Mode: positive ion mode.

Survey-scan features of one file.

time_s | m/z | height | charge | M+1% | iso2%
1048 | 523.475 | 1.5e2 | - | - | -
1049 | 563.493 | 1.5e2 | - | - | -
1049 | 527.427 | 1.5e2 | - | - | -
1049 | 816.637 | 1.4e2 | 1 | 79 | -
1049 | 517.428 | 1.9e2 | - | - | -
1049 | 556.444 | 1.6e2 | - | - | -
1049 | 527.420 | 1.6e2 | - | - | -
1049 | 535.466 | 1.4e2 | - | - | -
1050 | 772.605 | 2.5e2 | 1 | 58 | 24
1050 | 588.512 | 1.6e2 | - | - | -
1050 | 628.532 | 1.5e2 | - | - | -
1050 | 702.546 | 1.5e2 | - | - | -
1050 | 605.536 | 1.5e2 | - | - | -
1050 | 729.585 | 1.5e2 | - | - | -
1051 | 728.584 | 2.7e2 | 1 | 48 | -
1051 | 615.499 | 1.8e2 | - | - | -
1051 | 700.582 | 1.6e2 | - | - | -
1051 | 507.447 | 1.5e2 | - | - | -
1051 | 620.588 | 1.9e2 | - | - | -
1051 | 571.464 | 1.7e2 | - | - | -
1051 | 574.511 | 1.5e2 | - | - | -
1051 | 515.419 | 1.4e2 | - | - | -
1052 | 684.566 | 3.2e2 | 1 | 55 | -
1052 | 698.211 | 2.3e2 | - | - | -
1052 | 698.592 | 1.4e2 | - | - | -
1052 | 686.597 | 1.4e2 | - | - | -
1052 | 684.196 | 6.4e2 | 1 | 68 | 54
1052 | 606.573 | 2.1e2 | - | - | -
1052 | 550.511 | 1.8e2 | - | - | -
1052 | 607.558 | 1.4e2 | - | - | -
1053 | 699.210 | 1.7e2 | - | - | -
1053 | 591.538 | 1.6e2 | - | - | -
1053 | 542.438 | 1.5e2 | - | - | -
1053 | 641.531 | 1.8e2 | - | - | -
1053 | 648.622 | 1.5e2 | - | - | -
1054 | 640.532 | 2.7e2 | - | - | -
1054 | 596.510 | 2.5e2 | - | - | -
1054 | 590.532 | 2.1e2 | - | - | -
1054 | 578.538 | 2.0e2 | - | - | -
1054 | 604.554 | 2.0e2 | 1 | 60 | -
1054 | 556.450 | 1.5e2 | - | - | -
1054 | 646.602 | 1.5e2 | - | - | -
1055 | 552.503 | 2.9e2 | - | - | -
1055 | 601.489 | 1.8e2 | - | - | -
1055 | 579.513 | 1.8e2 | - | - | -
1055 | 102.126 | 2.0e2 | - | - | -
1055 | 562.507 | 1.7e2 | - | - | -
1055 | 585.471 | 1.5e2 | - | - | -
1055 | 588.522 | 1.5e2 | - | - | -
1055 | 603.510 | 1.4e2 | - | - | -
1056 | 513.410 | 2.1e2 | - | - | -
1056 | 473.366 | 1.6e2 | - | - | -
1056 | 656.558 | 1.4e2 | - | - | -
1056 | 144.977 | 5.6e2 | - | - | -
1056 | 146.978 | 3.5e2 | - | - | -
1056 | 401.280 | 2.3e2 | - | - | -
1056 | 445.318 | 2.3e2 | - | - | -
1056 | 557.441 | 2.0e2 | - | - | -
1056 | 357.254 | 1.8e2 | 1 | 27 | -
1056 | 508.457 | 1.8e2 | - | - | -
1057 | 580.553 | 2.0e2 | - | - | -
1057 | 357.257 | 1.8e2 | 1 | 26 | -
1057 | 576.528 | 1.5e2 | - | - | -
1057 | 477.398 | 1.5e2 | - | - | -
1058 | 700.567 | 1.6e2 | - | - | -
1058 | 594.577 | 1.9e2 | - | - | -
1058 | 522.473 | 1.7e2 | - | - | -
1059 | 566.532 | 2.2e2 | - | - | -
1059 | 564.522 | 1.9e2 | - | - | -
1059 | 531.426 | 1.9e2 | - | - | -
1059 | 592.556 | 2.0e2 | - | - | -
1059 | 518.439 | 1.5e2 | - | - | -
1060 | 574.511 | 1.5e2 | - | - | -
1060 | 499.398 | 1.5e2 | - | - | -
1060 | 449.373 | 1.5e2 | - | - | -
1060 | 776.227 | 2.0e2 | 1 | 77 | 53
1060 | 537.484 | 1.5e2 | - | - | -
1060 | 790.244 | 1.5e2 | - | - | -
1061 | 489.401 | 1.8e2 | - | - | -
1061 | 557.452 | 1.7e2 | - | - | -
1061 | 548.491 | 1.6e2 | - | - | -
1061 | 576.519 | 1.8e2 | - | - | -
1061 | 549.481 | 1.5e2 | - | - | -
1062 | 552.512 | 2.1e2 | - | - | -
1062 | 608.586 | 1.8e2 | - | - | -
1062 | 496.440 | 1.7e2 | - | - | -
1062 | 449.376 | 1.5e2 | - | - | -
1062 | 498.392 | 1.7e2 | - | - | -
1062 | 524.490 | 1.7e2 | - | - | -
1062 | 459.344 | 1.6e2 | - | - | -
1062 | 497.418 | 1.6e2 | - | - | -
1063 | 517.427 | 2.0e2 | - | - | -
1063 | 477.405 | 1.9e2 | - | - | -
1063 | 608.595 | 1.9e2 | - | - | -
1063 | 538.508 | 1.8e2 | - | - | -
1063 | 485.379 | 1.8e2 | - | - | -
1063 | 550.513 | 1.8e2 | - | - | -
1063 | 617.518 | 1.8e2 | - | - | -
1063 | 602.530 | 1.6e2 | - | - | -
1063 | 556.443 | 1.6e2 | - | - | -
1063 | 495.445 | 1.6e2 | - | - | -
1063 | 542.426 | 1.6e2 | - | - | -
1063 | 580.566 | 1.5e2 | - | - | -
1063 | 534.474 | 1.5e2 | - | - | -
1063 | 503.415 | 2.3e2 | - | - | -
1063 | 487.380 | 1.8e2 | - | - | -
1063 | 473.364 | 1.8e2 | - | - | -
1063 | 622.613 | 1.7e2 | - | - | -
1063 | 453.401 | 1.7e2 | - | - | -
1063 | 519.447 | 1.7e2 | - | - | -
1063 | 536.489 | 1.6e2 | - | - | -
1063 | 509.458 | 1.4e2 | - | - | -
1064 | 578.538 | 1.8e2 | - | - | -
1064 | 419.329 | 1.6e2 | - | - | -
1064 | 572.458 | 2.3e2 | - | - | -
1064 | 604.559 | 1.9e2 | - | - | -
1064 | 570.458 | 1.9e2 | - | - | -
1064 | 589.502 | 1.6e2 | - | - | -
1064 | 563.489 | 1.6e2 | - | - | -
1064 | 702.541 | 1.4e2 | 1 | 66 | -
1065 | 489.395 | 2.1e2 | - | - | -
1065 | 573.466 | 1.8e2 | - | - | -
1065 | 620.593 | 1.8e2 | - | - | -
1065 | 601.498 | 1.8e2 | - | - | -
1065 | 451.388 | 1.7e2 | - | - | -
1065 | 615.506 | 1.7e2 | - | - | -
1065 | 564.532 | 1.6e2 | - | - | -
1065 | 520.458 | 1.6e2 | - | - | -
1065 | 545.455 | 1.5e2 | - | - | -
1065 | 599.504 | 1.4e2 | - | - | -
1065 | 528.409 | 2.3e2 | - | - | -
1065 | 493.432 | 2.1e2 | - | - | -
1065 | 445.320 | 2.0e2 | - | - | -
1065 | 479.417 | 1.9e2 | - | - | -
1065 | 586.484 | 1.8e2 | - | - | -
1065 | 461.373 | 1.7e2 | - | - | -
1065 | 576.528 | 1.7e2 | - | - | -
1065 | 632.582 | 1.6e2 | - | - | -
1065 | 546.470 | 1.6e2 | - | - | -
1066 | 454.376 | 2.2e2 | - | - | -
1066 | 491.419 | 2.1e2 | - | - | -
1066 | 614.494 | 2.1e2 | - | - | -
1066 | 578.545 | 1.8e2 | - | - | -
1066 | 507.446 | 1.8e2 | - | - | -
1066 | 538.513 | 1.7e2 | 1 | 54 | -
1066 | 622.608 | 1.6e2 | - | - | -
1066 | 543.436 | 1.6e2 | - | - | -
1066 | 465.401 | 2.1e2 | - | - | -
1066 | 505.431 | 2.1e2 | - | - | -
1066 | 475.388 | 2.1e2 | - | - | -
1066 | 463.387 | 1.9e2 | - | - | -
1066 | 515.418 | 1.8e2 | - | - | -
1066 | 481.432 | 1.7e2 | - | - | -
1066 | 501.402 | 1.7e2 | - | - | -
1066 | 468.393 | 1.7e2 | - | - | -
1066 | 499.394 | 1.5e2 | - | - | -
1066 | 366.314 | 1.4e2 | - | - | -
1067 | 531.432 | 2.1e2 | - | - | -
1067 | 600.505 | 1.6e2 | - | - | -
1067 | 527.422 | 1.6e2 | - | - | -
1067 | 521.459 | 1.5e2 | - | - | -
1067 | 467.416 | 1.5e2 | - | - | -
1067 | 656.559 | 1.4e2 | - | - | -
1067 | 421.342 | 1.4e2 | - | - | -
1067 | 527.841 | 2.2e2 | 1 | 43 | -
1067 | 410.345 | 2.0e2 | - | - | -
1068 | 486.817 | 4.0e2 | 1 | 29 | -
1068 | 103.955 | 2.4e2 | - | - | -
1069 | 490.806 | 2.0e3 | 1 | 27 | -
1069 | 297.838 | 1.4e3 | - | - | -
1069 | 449.782 | 9.2e2 | - | - | -
1069 | 467.795 | 6.5e2 | - | - | -
1069 | 488.817 | 5.0e2 | - | - | -
1069 | 453.783 | 4.4e2 | - | - | -
1069 | 494.804 | 4.1e2 | - | - | -
1069 | 308.874 | 7.7e2 | - | - | -
1069 | 102.506 | 7.1e2 | - | - | -
1069 | 190.976 | 7.0e2 | - | - | -
1069 | 105.962 | 4.9e2 | - | - | -
1069 | 192.976 | 4.8e2 | - | - | -
1069 | 103.506 | 4.4e2 | - | - | -
1069 | 104.506 | 3.7e2 | - | - | -
1069 | 171.984 | 3.4e2 | - | - | -
1069 | 152.952 | 3.4e2 | - | - | -
1069 | 194.975 | 3.3e2 | - | - | -
1069 | 107.961 | 3.1e2 | - | - | -
1069 | 109.961 | 2.6e2 | - | - | -
1070 | 182.949 | 6.9e2 | - | - | -
1070 | 340.869 | 4.0e2 | - | - | -
1070 | 183.957 | 1.5e2 | - | - | -
1070 | 186.954 | 3.5e2 | - | - | -
1070 | 241.882 | 2.4e2 | - | - | -
1071 | 172.954 | 6.7e2 | - | - | -
1071 | 141.921 | 3.4e2 | - | - | -
1071 | 180.951 | 2.8e2 | - | - | -
1071 | 131.928 | 3.6e2 | - | - | -
1072 | 144.982 | 1.8e2 | - | - | -
1072 | 241.879 | 1.6e2 | 1 | 25 | -
1073 | 110.016 | 4.1e2 | - | - | -
1073 | 285.852 | 1.4e2 | - | - | -
